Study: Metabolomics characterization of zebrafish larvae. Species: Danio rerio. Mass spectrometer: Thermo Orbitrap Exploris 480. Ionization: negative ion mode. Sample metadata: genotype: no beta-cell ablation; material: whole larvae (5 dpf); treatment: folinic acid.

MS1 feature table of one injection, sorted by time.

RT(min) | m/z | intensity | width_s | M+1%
1.20 | 169.834 | 2.0e5 | 38 | -
1.20 | 118.927 | 7.2e4 | 4 | -
1.21 | 182.989 | 3.2e5 | 61 | -
1.21 | 88.004 | 2.9e5 | 3 | -
1.21 | 95.025 | 2.0e5 | 7 | 9
1.21 | 341.796 | 8.4e4 | 35 | -
1.22 | 85.004 | 5.1e5 | 7 | -
1.22 | 187.024 | 1.3e5 | 46 | -
1.22 | 171.832 | 1.2e5 | 38 | -
1.24 | 338.795 | 3.2e5 | 42 | -
1.25 | 140.986 | 4.4e5 | 61 | -
1.26 | 93.009 | 5.0e5 | 7 | -
1.26 | 149.994 | 5.7e4 | 41 | -
1.27 | 104.025 | 2.3e5 | 7 | -
1.29 | 382.843 | 1.3e5 | 39 | -
1.30 | 167.837 | 1.8e5 | 38 | -
1.30 | 241.031 | 8.7e4 | 39 | -
1.30 | 381.843 | 7.6e4 | 38 | -
1.31 | 95.025 | 2.5e5 | 9 | -
1.31 | 132.868 | 6.0e4 | 40 | -
1.31 | 226.996 | 5.9e4 | 37 | -
1.32 | 667.087 | 5.6e4 | 33 | -
1.33 | 120.032 | 1.8e5 | 8 | -
1.33 | 109.986 | 1.3e5 | 10 | -
1.33 | 80.002 | 8.8e4 | 17 | -
1.35 | 88.004 | 4.1e5 | 16 | -
1.35 | 104.025 | 2.8e5 | 4 | -
1.35 | 379.843 | 9.6e4 | 39 | -
1.35 | 188.952 | 7.5e4 | 39 | -
1.35 | 112.015 | 7.4e4 | 19 | -
1.35 | 202.091 | 5.7e4 | 8 | -
1.36 | 110.000 | 6.9e4 | 33 | -
1.38 | 238.913 | 8.0e4 | 40 | -
1.42 | 103.015 | 7.8e4 | 11 | -
1.42 | 304.979 | 5.6e4 | 31 | -
1.43 | 126.965 | 3.0e5 | 12 | -
1.43 | 120.032 | 1.9e5 | 7 | -
1.43 | 118.927 | 7.7e4 | 15 | -
1.43 | 202.066 | 5.4e4 | 30 | -
1.45 | 104.025 | 3.3e5 | 10 | -
1.45 | 96.970 | 2.4e5 | 8 | -
1.45 | 171.027 | 1.3e5 | 43 | -
1.46 | 236.953 | 2.5e5 | 39 | -
1.48 | 79.030 | 4.2e5 | 6 | -
1.48 | 186.031 | 2.3e5 | 43 | -
1.48 | 208.935 | 1.4e5 | 36 | -
1.48 | 232.925 | 6.9e4 | 39 | -
1.48 | 77.015 | 6.2e4 | 38 | -
1.48 | 100.961 | 6.0e4 | 39 | -
1.51 | 79.030 | 4.1e5 | 7 | -
1.52 | 174.982 | 1.0e5 | 39 | -
1.52 | 228.994 | 6.8e4 | 39 | -
1.52 | 94.013 | 6.0e4 | 30 | -
1.53 | 95.025 | 2.7e5 | 8 | 5
1.56 | 175.001 | 7.0e4 | 36 | -
1.57 | 173.004 | 1.6e5 | 39 | -
1.58 | 100.934 | 2.4e5 | 4 | -
1.58 | 120.032 | 1.9e5 | 7 | -
1.58 | 80.002 | 8.8e4 | 13 | -
1.62 | 96.970 | 2.2e5 | 10 | -
1.62 | 130.957 | 1.0e5 | 40 | -
1.62 | 160.999 | 7.5e4 | 40 | -
1.63 | 117.929 | 2.9e5 | 19 | -
1.63 | 95.025 | 2.5e5 | 5 | -
1.63 | 118.927 | 7.8e4 | 9 | -
1.66 | 100.934 | 2.4e5 | 7 | -
1.71 | 117.929 | 2.6e5 | 4 | -
1.71 | 210.932 | 6.0e4 | 30 | -
1.72 | 145.973 | 5.6e4 | 7 | -
1.73 | 117.045 | 4.4e5 | 3 | -
1.73 | 244.985 | 6.7e4 | 42 | -
1.76 | 829.608 | 1.8e5 | 58 | 56
1.77 | 463.050 | 3.5e5 | 4 | -
1.77 | 298.943 | 2.8e5 | 6 | -
1.77 | 332.174 | 2.3e5 | 8 | -
1.77 | 453.066 | 1.7e5 | 5 | -
1.77 | 254.962 | 1.4e5 | 3 | -
1.77 | 530.067 | 1.2e5 | 4 | -
1.78 | 432.969 | 9.9e4 | 3 | -
1.79 | 199.996 | 7.6e4 | 5 | -
1.79 | 79.958 | 7.2e4 | 3 | -
1.80 | 79.030 | 5.3e5 | 10 | -
1.80 | 210.064 | 4.0e5 | 5 | -
1.80 | 148.953 | 2.9e5 | 5 | -
1.80 | 426.055 | 2.9e5 | 4 | -
1.80 | 98.949 | 2.5e5 | 4 | -
1.80 | 127.001 | 1.5e5 | 9 | -
1.80 | 214.852 | 1.0e5 | 5 | -
1.80 | 297.244 | 9.3e4 | 14 | -
1.80 | 295.228 | 9.2e4 | 4 | -
1.82 | 203.057 | 3.4e5 | 6 | -
1.82 | 109.986 | 1.8e5 | 37 | -
1.82 | 198.993 | 1.1e5 | 6 | -
1.82 | 115.040 | 9.4e4 | 6 | -
1.82 | 226.178 | 8.1e4 | 4 | -
1.83 | 279.163 | 2.8e5 | 4 | -
1.83 | 525.325 | 2.1e5 | 6 | -
1.83 | 353.215 | 1.2e5 | 7 | -
1.83 | 243.567 | 1.2e5 | 7 | -
1.84 | 196.049 | 3.8e5 | 7 | -
